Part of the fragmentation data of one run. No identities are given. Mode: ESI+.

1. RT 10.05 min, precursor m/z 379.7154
mz,intensity
229.113,9
275.111,21
293.092,32
319.239,10
321.170,10
333.191,15
343.112,10
361.159,100
362.181,22
363.204,20

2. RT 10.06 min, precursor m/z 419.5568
mz,intensity
183.987,86
263.110,50
267.094,100
268.123,62
269.104,48
363.190,53
375.219,84
383.178,44
401.254,86
403.252,51

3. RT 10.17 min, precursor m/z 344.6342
mz,intensity
102.134,52
120.138,42
186.226,59
187.171,83
215.143,50
229.139,46
240.226,72
300.359,53
307.237,79
325.189,100

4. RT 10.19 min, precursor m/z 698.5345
mz,intensity
307.128,30
402.187,95
419.194,98
606.198,60
649.243,34
650.229,75
651.208,30
678.320,33
680.249,100
681.232,36

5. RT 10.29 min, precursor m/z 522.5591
mz,intensity
184.051,100
185.043,4
488.585,1
504.308,88
505.278,19
506.370,4

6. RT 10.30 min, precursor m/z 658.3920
mz,intensity
245.153,31
293.134,23
333.267,25
351.229,36
361.178,24
379.177,100
380.121,23
414.148,92
415.059,28
640.230,46

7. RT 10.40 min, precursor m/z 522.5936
mz,intensity
184.042,92
185.078,15
315.155,5
391.226,5
449.330,3
451.243,3
503.297,7
504.301,100
505.305,26
506.220,7

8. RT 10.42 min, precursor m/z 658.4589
mz,intensity
224.074,18
275.096,16
379.182,100
380.194,37
400.083,16
414.113,78
415.186,26
639.278,19
640.359,40
641.367,50

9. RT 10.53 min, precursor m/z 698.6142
mz,intensity
267.004,27
269.158,27
402.198,100
403.135,43
404.182,40
419.121,29
592.181,25
606.174,31
650.198,60
680.273,31

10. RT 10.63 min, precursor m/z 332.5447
mz,intensity
119.073,3
240.242,100
241.229,16
271.232,3
275.234,3
288.101,4
295.129,3
313.152,15
314.212,14
315.149,3

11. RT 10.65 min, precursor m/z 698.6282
mz,intensity
267.122,32
268.061,28
402.161,100
403.125,33
419.248,28
606.199,40
607.166,28
650.199,44
680.356,53
681.351,33

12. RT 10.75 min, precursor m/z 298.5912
mz,intensity
198.928,12
215.115,8
234.178,7
235.116,12
261.240,17
262.147,31
267.991,23
268.308,26
270.209,12
279.143,100

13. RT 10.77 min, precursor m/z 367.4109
mz,intensity
157.079,18
183.161,15
187.183,15
215.155,19
227.123,39
229.176,14
307.159,25
321.220,100
349.155,72
350.210,13

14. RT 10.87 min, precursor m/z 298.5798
mz,intensity
109.116,13
183.089,27
183.960,11
188.240,13
228.147,20
241.116,23
252.116,10
270.272,16
279.160,100
280.085,13

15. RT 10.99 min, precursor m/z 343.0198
mz,intensity
203.161,91
219.125,54
227.181,54
235.131,72
255.149,39
269.147,35
273.071,40
287.149,68
323.211,57
325.146,100

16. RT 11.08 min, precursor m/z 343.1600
mz,intensity
187.198,28
201.113,28
203.112,23
215.129,79
227.115,34
229.206,35
269.204,44
287.109,32
307.203,80
325.215,100

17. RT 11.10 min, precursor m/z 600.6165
mz,intensity
546.496,100
547.469,50
548.489,13
564.445,95
565.482,57
566.459,13
581.413,13
582.448,97
583.045,5
583.454,28

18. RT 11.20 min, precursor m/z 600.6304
mz,intensity
508.349,13
546.471,79
547.461,38
564.420,66
565.521,27
581.441,21
582.438,72
582.972,21
583.302,100
584.386,24

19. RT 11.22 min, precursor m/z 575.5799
mz,intensity
419.083,37
455.333,100
456.311,23
481.021,31
495.328,25
499.019,43
530.302,20
556.344,17
557.332,15
558.323,28

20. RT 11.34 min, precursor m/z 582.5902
mz,intensity
546.479,100
547.470,48
548.482,9
563.422,2
564.458,37
564.998,3
565.419,13
565.867,2
566.280,2
566.878,2

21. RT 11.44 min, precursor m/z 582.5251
mz,intensity
546.449,100
547.433,48
548.481,9
562.542,6
563.406,11
564.458,46
565.011,5
565.476,8
566.272,3
566.460,2

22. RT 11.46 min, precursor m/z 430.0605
mz,intensity
231.146,5
262.044,4
309.287,4
311.308,100
312.343,21
325.299,3
382.202,3
410.231,6
411.263,14
412.234,13

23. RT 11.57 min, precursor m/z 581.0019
mz,intensity
534.465,10
535.565,4
536.495,1
546.461,4
552.484,4
553.616,1
561.382,1
562.472,100
563.421,38
564.416,10

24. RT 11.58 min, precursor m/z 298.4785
mz,intensity
135.074,50
138.964,62
167.053,53
211.084,55
213.053,61
239.148,45
253.203,100
255.132,65
263.050,54
279.133,82

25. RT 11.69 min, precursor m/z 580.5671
mz,intensity
264.117,8
301.187,7
533.382,16
534.402,13
535.484,6
546.430,12
552.450,7
562.443,100
563.445,40
564.443,11

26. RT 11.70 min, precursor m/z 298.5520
mz,intensity
107.115,43
159.084,36
161.053,37
223.022,42
250.178,48
252.178,46
255.991,84
262.274,33
279.141,100
286.276,35

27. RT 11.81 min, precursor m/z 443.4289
mz,intensity
261.078,20
311.338,37
331.151,12
398.224,16
407.279,20
409.224,100
424.160,20
425.308,46
426.245,14
427.276,40

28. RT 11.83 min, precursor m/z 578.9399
mz,intensity
514.504,9
515.450,5
532.470,89
533.430,34
534.461,16
550.431,100
551.411,38
552.445,7
560.414,9
562.394,12

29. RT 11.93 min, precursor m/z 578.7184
mz,intensity
497.196,23
532.403,100
533.388,41
550.462,97
551.435,28
560.254,32
561.204,21
562.450,68
575.275,32
576.342,49

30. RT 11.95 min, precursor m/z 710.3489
mz,intensity
580.423,30
598.435,27
663.385,15
674.437,16
690.400,83
691.416,43
692.386,100
693.341,40
708.329,21
708.542,12

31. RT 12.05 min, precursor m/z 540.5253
mz,intensity
161.021,20
179.071,27
243.122,20
246.104,25
248.040,18
261.209,100
264.017,18
282.091,18
450.284,13
522.280,32

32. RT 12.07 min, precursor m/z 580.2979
mz,intensity
250.253,15
294.149,14
301.187,24
302.099,19
532.365,17
534.452,34
546.432,15
561.437,16
562.433,100
563.309,40

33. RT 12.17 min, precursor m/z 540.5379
mz,intensity
179.043,53
243.156,32
248.002,35
261.223,100
262.054,32
264.052,55
327.114,33
522.258,74
523.229,55
524.318,36

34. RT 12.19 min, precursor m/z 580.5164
mz,intensity
518.475,20
519.428,40
520.515,17
534.515,18
544.430,31
546.437,26
561.300,44
562.463,100
563.445,42
564.432,14

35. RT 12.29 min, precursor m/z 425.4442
mz,intensity
189.077,10
213.125,7
231.091,12
355.197,4
379.255,6
389.210,7
397.275,6
406.336,4
407.254,100
408.250,28

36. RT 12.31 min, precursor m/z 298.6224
mz,intensity
189.115,42
209.254,63
213.070,59
219.116,51
223.068,41
254.105,48
268.190,56
279.064,43
280.201,100
281.127,63

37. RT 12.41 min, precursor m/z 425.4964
mz,intensity
189.070,6
231.127,15
301.139,12
337.147,5
355.188,6
381.314,6
397.239,7
406.238,8
407.213,100
408.255,30

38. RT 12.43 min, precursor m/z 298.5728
mz,intensity
137.053,35
175.022,43
185.109,39
228.116,53
239.022,41
241.116,40
243.151,42
279.152,64
280.139,100
287.243,35

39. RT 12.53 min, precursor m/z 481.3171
mz,intensity
283.047,3
355.188,100
356.193,18
383.260,4
419.273,2
422.229,4
437.227,2
453.338,15
463.210,5
465.201,5

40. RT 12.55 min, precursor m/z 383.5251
mz,intensity
179.039,46
193.064,24
203.166,28
217.091,29
229.141,100
275.164,76
276.150,29
364.400,30
365.167,59
366.161,26

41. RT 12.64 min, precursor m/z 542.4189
mz,intensity
161.058,39
178.059,35
208.066,37
245.209,43
248.009,100
249.059,28
261.157,25
262.094,28
263.200,57
264.167,20

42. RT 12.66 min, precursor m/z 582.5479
mz,intensity
214.046,43
227.018,14
228.092,16
271.049,37
271.988,11
284.046,16
302.074,100
303.119,28
489.136,11
490.204,11

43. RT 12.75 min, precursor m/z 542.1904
mz,intensity
161.083,32
178.073,13
243.148,17
246.116,17
248.034,62
261.204,100
262.184,22
263.184,25
264.119,15
280.063,12

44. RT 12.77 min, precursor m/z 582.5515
mz,intensity
302.042,90
308.228,40
532.266,44
533.318,41
562.280,64
562.551,63
563.182,98
564.351,100
565.319,61
566.356,85

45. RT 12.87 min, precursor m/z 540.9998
mz,intensity
161.054,60
178.065,33
179.059,44
243.175,69
248.047,100
261.147,98
262.094,40
280.041,40
522.267,34
523.324,35

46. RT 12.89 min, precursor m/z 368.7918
mz,intensity
147.053,41
187.176,44
227.060,61
238.116,92
283.049,42
309.157,100
324.309,82
349.259,42
351.245,86
352.085,58

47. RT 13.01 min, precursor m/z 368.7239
mz,intensity
157.122,25
175.153,20
181.088,24
187.144,19
201.154,16
215.130,19
321.265,23
324.357,100
349.232,28
351.245,20

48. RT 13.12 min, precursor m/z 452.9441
mz,intensity
295.142,9
309.113,14
312.357,100
313.344,21
325.173,11
411.164,17
413.182,15
420.256,8
425.294,9
435.291,22

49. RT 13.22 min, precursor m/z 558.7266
mz,intensity
270.956,18
299.202,14
302.098,51
413.148,23
437.165,20
439.350,100
440.303,22
479.342,14
540.267,17
541.472,23

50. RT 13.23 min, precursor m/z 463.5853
mz,intensity
293.803,3
304.757,4
355.192,100
356.155,32
403.345,5
427.308,4
445.239,17
446.011,6
447.167,14
454.684,7

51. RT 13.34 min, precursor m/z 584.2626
mz,intensity
228.062,33
270.940,26
284.105,25
302.059,82
490.273,100
491.255,49
533.228,49
534.201,84
536.271,32
564.258,82

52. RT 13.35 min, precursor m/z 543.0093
mz,intensity
161.035,60
178.052,38
208.057,16
230.053,17
245.200,26
248.032,100
249.020,20
262.039,16
263.231,64
264.131,16

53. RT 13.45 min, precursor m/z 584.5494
mz,intensity
214.012,19
255.213,22
283.290,25
302.044,58
491.227,26
534.358,18
564.545,35
565.422,50
566.506,100
567.497,46

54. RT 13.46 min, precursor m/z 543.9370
mz,intensity
161.073,66
178.051,31
202.021,19
208.034,28
230.086,20
248.025,100
249.017,26
263.259,41
265.151,17
280.092,22

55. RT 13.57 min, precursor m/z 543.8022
mz,intensity
161.086,64
175.170,20
178.084,26
230.022,20
245.226,29
248.048,100
249.026,30
263.183,54
265.292,20
527.337,21

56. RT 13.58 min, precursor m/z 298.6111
mz,intensity
175.053,85
201.053,51
239.147,72
241.147,83
242.178,100
243.216,55
250.209,94
271.335,64
274.741,51
281.178,89

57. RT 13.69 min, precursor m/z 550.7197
mz,intensity
282.244,6
294.275,100
295.276,24
296.336,3
300.324,18
505.535,2
522.495,3
532.450,5
533.244,2
533.472,3

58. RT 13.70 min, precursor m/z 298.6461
mz,intensity
109.137,51
156.959,47
161.178,47
175.209,77
211.054,78
227.120,74
242.209,47
253.116,100
257.259,63
279.138,72

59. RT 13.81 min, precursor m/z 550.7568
mz,intensity
294.265,100
295.279,17
296.274,48
297.305,14
300.307,17
507.364,23
513.307,21
522.456,9
532.374,15
533.310,27

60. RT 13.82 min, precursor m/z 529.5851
mz,intensity
265.265,50
271.227,54
424.084,43
480.572,42
484.068,83
485.214,59
509.576,68
509.988,49
510.357,100
511.374,74

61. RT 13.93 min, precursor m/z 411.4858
mz,intensity
147.088,15
267.090,19
269.183,49
285.177,75
286.158,16
287.138,100
288.155,18
341.177,37
353.253,19
393.288,20

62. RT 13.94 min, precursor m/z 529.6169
mz,intensity
411.265,100
429.402,78
471.221,39
482.304,46
483.384,72
485.504,39
488.230,38
493.164,46
511.251,49
512.261,64

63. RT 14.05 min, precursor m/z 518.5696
mz,intensity
161.042,51
162.058,5
178.053,33
220.048,8
230.091,4
231.036,5
239.151,6
248.037,100
249.012,18
487.020,7

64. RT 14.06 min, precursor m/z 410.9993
mz,intensity
189.058,14
283.126,25
284.153,19
285.156,100
286.164,20
321.184,13
325.193,15
339.190,32
340.184,12
391.256,15

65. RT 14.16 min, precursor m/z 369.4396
mz,intensity
215.124,30
227.153,54
229.159,35
255.217,31
269.219,66
270.187,67
271.153,29
309.201,45
323.237,100
351.222,93

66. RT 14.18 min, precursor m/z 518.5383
mz,intensity
161.031,42
178.049,34
248.022,100
249.025,18
269.180,31
417.286,17
473.255,35
499.124,19
500.444,17
501.397,18

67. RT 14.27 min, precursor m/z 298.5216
mz,intensity
132.993,11
173.066,15
175.084,7
199.168,11
213.116,20
214.125,7
227.156,23
241.172,8
255.181,100
256.105,11

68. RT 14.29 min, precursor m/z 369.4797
mz,intensity
187.090,37
227.120,71
229.262,34
245.097,49
269.176,51
270.142,42
309.278,49
323.240,82
324.293,77
351.227,100

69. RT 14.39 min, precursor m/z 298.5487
mz,intensity
109.143,33
255.112,100
257.147,26
257.865,14
263.084,21
269.271,24
274.841,28
274.962,20
279.242,32
281.209,71

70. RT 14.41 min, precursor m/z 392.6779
mz,intensity
149.006,75
149.974,9
166.989,22
267.131,15
268.147,100
269.114,28
279.034,38
281.152,13
289.212,8
373.235,8

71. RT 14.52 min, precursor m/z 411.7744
mz,intensity
173.141,11
267.128,11
269.141,18
298.110,35
301.061,26
351.228,11
367.054,10
393.258,100
394.245,42
395.198,13

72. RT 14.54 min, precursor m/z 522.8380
mz,intensity
270.329,100
298.364,92
299.304,30
351.185,15
367.146,12
395.117,10
439.147,55
441.155,24
477.285,15
505.306,10

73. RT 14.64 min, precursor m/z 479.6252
mz,intensity
197.074,100
239.215,11
310.954,14
348.964,12
355.116,10
395.267,10
429.474,20
434.349,13
461.247,18
463.272,18

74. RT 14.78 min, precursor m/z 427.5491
mz,intensity
145.072,25
161.128,14
225.227,13
239.235,14
253.192,14
267.152,14
281.230,20
309.218,17
393.308,78
411.368,100

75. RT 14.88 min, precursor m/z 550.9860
mz,intensity
298.325,100
378.165,4
393.123,5
421.134,5
433.178,4
492.288,5
531.256,6
533.262,12
534.177,5
535.367,15

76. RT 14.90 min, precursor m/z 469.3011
mz,intensity
216.055,16
239.143,17
242.101,81
243.141,22
283.128,24
369.084,22
413.141,19
449.233,25
451.231,49
467.171,100

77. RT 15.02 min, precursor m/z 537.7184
mz,intensity
197.084,13
213.066,4
255.121,100
256.136,13
479.325,3
491.340,4
497.228,19
519.384,3
520.346,4
521.376,3

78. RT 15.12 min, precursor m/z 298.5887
mz,intensity
177.011,7
250.835,93
253.802,43
255.959,50
269.178,100
281.083,62

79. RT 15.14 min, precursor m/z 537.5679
mz,intensity
197.069,11
255.115,100
401.179,21
402.302,16
434.456,11
468.271,11
478.383,11
491.339,20
497.168,12
518.538,29

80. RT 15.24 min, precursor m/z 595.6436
mz,intensity
214.026,2
255.115,31
256.075,3
271.148,17
313.162,100
314.163,10
315.157,2
423.226,2
509.229,3
577.252,6

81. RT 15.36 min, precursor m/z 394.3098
mz,intensity
134.126,100
135.149,9
171.079,3
173.072,9
213.133,3
252.146,2
282.289,6
322.237,32
323.216,29
324.278,7

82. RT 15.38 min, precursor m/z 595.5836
mz,intensity
213.092,5
255.127,32
271.141,17
313.156,100
314.189,14
317.203,15
457.182,4
509.203,9
577.209,17
578.238,4

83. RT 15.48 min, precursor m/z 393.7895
mz,intensity
199.110,6
211.134,11
227.129,4
251.108,9
267.170,20
268.145,100
269.164,34
283.119,5
309.167,7
335.186,9

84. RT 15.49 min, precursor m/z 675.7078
mz,intensity
263.050,12
287.085,4
323.273,6
419.159,71
420.134,10
537.173,7
541.282,100
542.322,18
637.359,6
673.643,7

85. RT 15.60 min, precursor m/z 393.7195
mz,intensity
134.128,11
199.117,9
211.095,7
251.092,5
267.107,21
268.145,100
269.151,37
309.210,8
323.178,5
335.226,14

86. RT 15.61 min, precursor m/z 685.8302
mz,intensity
355.991,44
561.272,64
597.241,74
599.359,55
616.492,42
617.210,63
637.206,65
637.617,76
667.240,49
683.439,100

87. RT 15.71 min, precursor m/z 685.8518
mz,intensity
359.834,32
395.334,28
429.181,35
560.338,30
568.241,38
599.211,100
610.428,44
612.294,51
648.366,61
683.374,65

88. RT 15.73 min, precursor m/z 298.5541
mz,intensity
222.961,100
226.741,21
227.193,21
238.022,52
253.070,45
270.305,99
272.129,39
277.167,42
279.169,68
280.240,36

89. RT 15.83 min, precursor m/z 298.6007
mz,intensity
151.084,53
158.111,10
171.147,57
194.991,20
269.209,100
270.116,37
280.114,11

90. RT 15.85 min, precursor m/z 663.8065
mz,intensity
495.214,20
496.262,12
497.281,6
543.371,8
551.280,70
552.260,30
553.294,5
607.326,100
608.285,25
661.414,5

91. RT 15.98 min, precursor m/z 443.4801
mz,intensity
261.086,81
275.776,77
309.260,48
311.258,46
325.207,58
385.234,67
399.181,57
425.239,95
426.345,60
427.244,100

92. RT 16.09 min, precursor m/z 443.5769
mz,intensity
196.997,26
261.101,98
311.261,38
357.011,44
382.266,32
385.232,64
398.240,40
399.247,47
415.296,29
427.263,100

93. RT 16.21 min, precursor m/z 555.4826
mz,intensity
327.169,5
371.200,5
461.337,22
462.307,5
519.394,100
520.377,28
521.316,4
536.446,7
537.364,7
539.336,11

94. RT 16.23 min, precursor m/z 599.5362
mz,intensity
255.194,29
313.174,92
314.124,36
371.223,28
552.279,23
555.216,51
581.359,46
583.362,25
597.398,100
597.937,24

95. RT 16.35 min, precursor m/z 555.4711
mz,intensity
327.199,16
371.150,20
461.361,38
509.298,14
519.402,100
520.338,22
521.422,12
536.571,13
537.226,12
539.355,24

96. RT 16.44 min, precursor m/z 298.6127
mz,intensity
113.146,25
229.053,68
251.959,22
268.274,100
270.241,66
280.209,17

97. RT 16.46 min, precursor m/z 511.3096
mz,intensity
283.108,59
327.122,82
343.104,28
425.151,26
442.733,26
443.261,26
465.227,53
467.274,46
493.257,31
495.357,100

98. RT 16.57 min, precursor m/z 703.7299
mz,intensity
263.170,16
285.026,7
419.198,62
420.029,10
569.341,100
570.273,27
571.238,6
583.302,8
640.940,6
701.286,8

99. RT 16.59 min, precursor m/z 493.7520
mz,intensity
261.157,22
269.136,17
381.232,100
382.262,13
447.265,17
449.241,13
474.654,19
475.322,50
476.303,18
477.340,10

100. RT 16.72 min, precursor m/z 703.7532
mz,intensity
350.185,33
419.251,40
477.298,47
569.304,100
570.404,31
643.417,31
667.474,30
685.368,58
687.380,30
701.393,36

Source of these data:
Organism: Fungi
Acquired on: amaZon X
Preparation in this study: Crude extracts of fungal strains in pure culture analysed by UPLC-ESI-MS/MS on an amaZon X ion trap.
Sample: setting: root endosphere isolate; method: UPLC-ESI-MS/MS, amaZon X; material: crude extract of pure fungal culture
Dataset: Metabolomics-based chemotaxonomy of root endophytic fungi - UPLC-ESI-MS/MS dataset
